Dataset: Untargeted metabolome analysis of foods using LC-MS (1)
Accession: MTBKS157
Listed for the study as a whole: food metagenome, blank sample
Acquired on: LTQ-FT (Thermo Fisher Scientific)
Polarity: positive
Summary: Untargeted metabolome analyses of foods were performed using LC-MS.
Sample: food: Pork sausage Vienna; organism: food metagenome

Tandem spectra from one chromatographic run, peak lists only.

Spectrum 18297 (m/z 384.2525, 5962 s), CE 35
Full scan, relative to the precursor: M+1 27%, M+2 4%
mass & Height [%] \\
135.111 & 16 \\
135.950 & 14 \\
136.985 & 5 \\
161.027 & 5 \\
162.175 & 8 \\
172.995 & 5 \\
173.963 & 6 \\
188.234 & 6 \\
189.033 & 6 \\
203.002 & 6 \\
216.974 & 6 \\
218.097 & 9 \\
283.148 & 33 \\
284.159 & 100 \\
285.152 & 84 \\
286.269 & 13 \\
287.228 & 7 \\
290.299 & 5 \\
295.188 & 7 \\
312.264 & 23 \\
313.176 & 21 \\
368.220 & 5 \\

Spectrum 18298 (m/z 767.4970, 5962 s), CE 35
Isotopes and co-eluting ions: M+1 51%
mass & Height [%] \\
304.281 & 21 \\
315.280 & 55 \\
597.550 & 61 \\
689.467 & 8 \\
694.116 & 12 \\
699.844 & 20 \\
710.551 & 15 \\
716.303 & 7 \\
718.399 & 11 \\
738.507 & 7 \\
741.481 & 9 \\
751.571 & 100 \\

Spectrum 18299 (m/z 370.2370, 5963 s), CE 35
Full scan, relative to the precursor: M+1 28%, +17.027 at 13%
mass & Height [%] \\
111.882 & 11 \\
135.037 & 31 \\
159.027 & 5 \\
161.019 & 25 \\
172.921 & 12 \\
175.024 & 26 \\
177.034 & 6 \\
187.003 & 17 \\
224.829 & 6 \\
237.149 & 9 \\
248.129 & 28 \\
257.259 & 28 \\
267.240 & 18 \\
285.220 & 100 \\
287.293 & 34 \\
352.343 & 4 \\

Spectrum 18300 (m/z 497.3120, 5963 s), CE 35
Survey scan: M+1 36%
mass & Height [%] \\
184.075 & 5 \\
384.359 & 100 \\
452.474 & 6 \\
465.436 & 8 \\
478.417 & 9 \\
479.345 & 7 \\

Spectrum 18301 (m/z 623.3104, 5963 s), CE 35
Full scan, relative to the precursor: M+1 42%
mass & Height [%] \\
251.183 & 6 \\
312.210 & 6 \\
390.287 & 12 \\
391.317 & 5 \\
425.292 & 4 \\
453.191 & 10 \\
454.331 & 4 \\
475.327 & 15 \\
476.334 & 7 \\
511.311 & 5 \\
538.312 & 100 \\
539.389 & 52 \\

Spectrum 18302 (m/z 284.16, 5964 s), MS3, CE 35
mass & Height [%] \\
104.907 & 6 \\
109.973 & 4 \\
135.005 & 55 \\
136.171 & 19 \\
150.112 & 7 \\
161.180 & 21 \\
162.121 & 23 \\
173.208 & 4 \\
173.951 & 6 \\
186.410 & 8 \\
187.197 & 71 \\
188.080 & 100 \\
198.254 & 8 \\
199.136 & 10 \\
201.082 & 17 \\
202.050 & 20 \\
214.072 & 8 \\
216.044 & 9 \\
217.283 & 10 \\
218.188 & 16 \\
227.950 & 4 \\
230.137 & 7 \\
242.230 & 14 \\
254.167 & 13 \\

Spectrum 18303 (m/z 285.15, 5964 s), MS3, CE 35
mass & Height [%] \\
92.974 & 11 \\
135.021 & 22 \\
136.151 & 40 \\
137.072 & 24 \\
148.963 & 12 \\
150.044 & 8 \\
151.000 & 14 \\
158.139 & 9 \\
159.916 & 11 \\
161.735 & 26 \\
174.042 & 40 \\
175.106 & 10 \\
177.014 & 6 \\
187.118 & 52 \\
188.133 & 86 \\
189.054 & 100 \\
202.240 & 18 \\
203.270 & 40 \\
204.903 & 6 \\
214.742 & 10 \\
216.123 & 6 \\
217.269 & 14 \\
218.445 & 14 \\
219.205 & 30 \\
229.034 & 13 \\
242.374 & 17 \\
255.059 & 11 \\
257.463 & 6 \\

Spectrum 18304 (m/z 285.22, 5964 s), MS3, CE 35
mass & Height [%] \\
145.274 & 7 \\
161.007 & 15 \\
169.143 & 13 \\
177.174 & 40 \\
185.033 & 11 \\
187.079 & 100 \\
225.215 & 6 \\
237.125 & 4 \\
257.219 & 13 \\
267.094 & 30 \\

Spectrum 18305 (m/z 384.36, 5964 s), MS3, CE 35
mass & Height [%] \\
134.864 & 19 \\
161.087 & 4 \\
173.152 & 4 \\
187.216 & 12 \\
189.170 & 5 \\
201.013 & 7 \\
217.181 & 12 \\
262.305 & 6 \\
268.925 & 7 \\
283.223 & 100 \\
285.092 & 6 \\
291.117 & 4 \\
311.203 & 27 \\
329.144 & 7 \\

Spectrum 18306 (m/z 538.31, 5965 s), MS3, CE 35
mass & Height [%] \\
186.997 & 12 \\
277.164 & 6 \\
303.135 & 5 \\
331.113 & 8 \\
336.228 & 14 \\
364.238 & 34 \\
371.263 & 5 \\
425.208 & 38 \\
435.328 & 10 \\
453.166 & 100 \\
510.320 & 52 \\
520.342 & 7 \\

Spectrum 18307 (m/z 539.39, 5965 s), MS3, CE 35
mass & Height [%] \\
187.056 & 5 \\
250.357 & 7 \\
337.407 & 23 \\
350.311 & 6 \\
363.226 & 9 \\
364.370 & 4 \\
370.357 & 7 \\
375.315 & 5 \\
384.370 & 6 \\
389.218 & 5 \\
398.098 & 7 \\
425.253 & 18 \\
426.235 & 41 \\
428.333 & 4 \\
453.251 & 11 \\
454.271 & 100 \\
511.382 & 82 \\

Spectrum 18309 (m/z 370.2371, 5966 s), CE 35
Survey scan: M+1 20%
mass & Height [%] \\
111.882 & 8 \\
134.999 & 31 \\
149.066 & 6 \\
156.871 & 5 \\
160.962 & 30 \\
171.059 & 4 \\
173.021 & 6 \\
175.034 & 20 \\
185.022 & 7 \\
186.903 & 7 \\
237.215 & 7 \\
243.130 & 4 \\
248.219 & 24 \\
257.155 & 38 \\
267.124 & 14 \\
285.134 & 100 \\
287.259 & 26 \\
340.314 & 9 \\

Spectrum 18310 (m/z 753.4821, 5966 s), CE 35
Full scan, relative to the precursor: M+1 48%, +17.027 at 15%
mass & Height [%] \\
266.773 & 49 \\
395.284 & 100 \\
443.453 & 46 \\
467.301 & 18 \\
468.331 & 53 \\
469.564 & 45 \\
484.941 & 26 \\
486.525 & 80 \\
488.727 & 27 \\
538.664 & 27 \\
541.119 & 42 \\
542.941 & 11 \\
570.372 & 20 \\
585.530 & 49 \\
588.560 & 59 \\
597.427 & 54 \\
623.488 & 32 \\
647.518 & 53 \\
663.777 & 94 \\
664.426 & 47 \\
682.637 & 49 \\
709.012 & 97 \\
710.766 & 11 \\
717.322 & 69 \\
718.973 & 51 \\
734.517 & 35 \\
735.522 & 66 \\
739.326 & 68 \\

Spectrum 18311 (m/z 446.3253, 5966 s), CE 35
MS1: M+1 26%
mass & Height [%] \\
136.085 & 9 \\
147.042 & 5 \\
164.928 & 21 \\
182.028 & 100 \\
400.350 & 66 \\
418.442 & 9 \\
428.176 & 24 \\

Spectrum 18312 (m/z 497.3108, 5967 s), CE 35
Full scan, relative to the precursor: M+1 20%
mass & Height [%] \\
295.217 & 5 \\
384.300 & 100 \\
452.509 & 5 \\
465.249 & 6 \\

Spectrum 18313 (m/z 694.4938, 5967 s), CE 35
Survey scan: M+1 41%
mass & Height [%] \\
607.379 & 7 \\
663.396 & 100 \\

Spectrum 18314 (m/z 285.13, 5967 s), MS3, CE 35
mass & Height [%] \\
149.012 & 7 \\
161.016 & 17 \\
172.939 & 14 \\
174.992 & 6 \\
177.111 & 32 \\
187.091 & 100 \\
188.956 & 7 \\
198.831 & 7 \\
201.124 & 5 \\
224.870 & 5 \\
237.215 & 5 \\
241.216 & 5 \\
257.490 & 4 \\
267.188 & 54 \\

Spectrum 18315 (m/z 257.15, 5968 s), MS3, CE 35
mass & Height [%] \\
134.964 & 10 \\
160.953 & 100 \\
175.136 & 27 \\
227.393 & 9 \\

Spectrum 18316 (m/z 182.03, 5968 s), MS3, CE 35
mass & Height [%] \\
135.991 & 13 \\
164.969 & 100 \\

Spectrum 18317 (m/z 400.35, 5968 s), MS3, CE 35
mass & Height [%] \\
136.001 & 100 \\
137.475 & 6 \\
147.137 & 6 \\
150.165 & 5 \\
173.051 & 12 \\
193.403 & 9 \\
225.012 & 7 \\
254.433 & 6 \\
259.426 & 6 \\
266.682 & 7 \\
268.398 & 5 \\
274.260 & 6 \\
285.111 & 5 \\
294.409 & 82 \\
344.210 & 7 \\
355.446 & 6 \\
383.357 & 42 \\

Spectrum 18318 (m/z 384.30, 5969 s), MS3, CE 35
mass & Height [%] \\
135.082 & 25 \\
161.103 & 9 \\
175.447 & 6 \\
187.062 & 27 \\
217.030 & 8 \\
227.220 & 5 \\
239.461 & 7 \\
251.199 & 5 \\
283.097 & 100 \\
311.325 & 21 \\
313.348 & 13 \\

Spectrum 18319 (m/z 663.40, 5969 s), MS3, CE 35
mass & Height [%] \\
495.409 & 7 \\
551.405 & 53 \\
607.354 & 100 \\

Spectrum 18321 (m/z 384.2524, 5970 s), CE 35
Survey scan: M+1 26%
mass & Height [%] \\
135.020 & 19 \\
160.965 & 5 \\
187.121 & 12 \\
217.140 & 9 \\
239.091 & 4 \\
283.186 & 100 \\
285.253 & 7 \\
311.252 & 23 \\

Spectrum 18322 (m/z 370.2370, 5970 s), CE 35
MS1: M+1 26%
mass & Height [%] \\
112.122 & 6 \\
135.036 & 40 \\
148.869 & 4 \\
158.941 & 5 \\
160.992 & 22 \\
172.946 & 9 \\
175.062 & 31 \\
187.098 & 11 \\
211.022 & 7 \\
248.223 & 22 \\
257.199 & 28 \\
267.231 & 17 \\
285.170 & 100 \\
287.162 & 30 \\
340.350 & 5 \\

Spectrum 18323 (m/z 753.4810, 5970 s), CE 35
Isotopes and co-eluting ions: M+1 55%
mass & Height [%] \\
391.853 & 24 \\
414.476 & 84 \\
483.240 & 67 \\
489.214 & 18 \\
551.050 & 46 \\
605.083 & 53 \\
636.992 & 100 \\
670.728 & 28 \\
697.338 & 24 \\

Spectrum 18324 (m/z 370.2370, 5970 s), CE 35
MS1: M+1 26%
mass & Height [%] \\
111.856 & 17 \\
134.958 & 31 \\
135.938 & 7 \\
149.030 & 11 \\
159.058 & 7 \\
161.039 & 46 \\
161.961 & 18 \\
168.101 & 6 \\
172.898 & 19 \\
175.139 & 48 \\
186.030 & 6 \\
187.143 & 14 \\
202.043 & 6 \\
212.195 & 8 \\
229.104 & 5 \\
248.227 & 32 \\
257.270 & 14 \\
258.234 & 18 \\
267.064 & 14 \\
268.189 & 14 \\
285.174 & 71 \\
286.197 & 100 \\
287.345 & 24 \\
288.137 & 14 \\
294.197 & 4 \\
343.330 & 4 \\
352.385 & 8 \\
353.157 & 9 \\

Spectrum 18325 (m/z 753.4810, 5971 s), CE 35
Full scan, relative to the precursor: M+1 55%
mass & Height [%] \\
300.114 & 74 \\
371.235 & 100 \\
500.373 & 22 \\
692.987 & 62 \\
737.038 & 65 \\

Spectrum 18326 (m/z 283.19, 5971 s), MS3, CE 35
mass & Height [%] \\
135.061 & 39 \\
146.853 & 5 \\
157.031 & 10 \\
161.038 & 15 \\
173.081 & 5 \\
174.851 & 5 \\
185.024 & 7 \\
187.109 & 100 \\
201.161 & 29 \\
213.161 & 5 \\
215.162 & 14 \\
217.016 & 16 \\
228.160 & 5 \\
253.139 & 13 \\

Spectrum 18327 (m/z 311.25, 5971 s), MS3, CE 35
mass & Height [%] \\
134.868 & 78 \\
143.184 & 12 \\
144.897 & 7 \\
146.718 & 6 \\
149.012 & 35 \\
156.936 & 12 \\
161.054 & 8 \\
172.938 & 49 \\
174.867 & 25 \\
184.972 & 33 \\
187.352 & 20 \\
189.182 & 12 \\
198.998 & 10 \\
211.200 & 39 \\
213.224 & 14 \\
215.196 & 26 \\
224.351 & 8 \\
227.299 & 26 \\
237.209 & 10 \\
239.227 & 6 \\
241.141 & 13 \\
257.325 & 19 \\
263.193 & 14 \\
265.395 & 26 \\
267.115 & 32 \\
269.080 & 13 \\
283.130 & 100 \\
293.300 & 28 \\

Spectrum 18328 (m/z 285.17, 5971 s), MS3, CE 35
mass & Height [%] \\
161.099 & 14 \\
163.139 & 11 \\
173.015 & 12 \\
175.274 & 9 \\
176.943 & 46 \\
177.555 & 15 \\
185.215 & 29 \\
187.076 & 100 \\
199.050 & 26 \\
210.929 & 26 \\
217.395 & 14 \\
225.040 & 20 \\
237.307 & 25 \\
241.234 & 16 \\
257.252 & 26 \\
267.157 & 36 \\
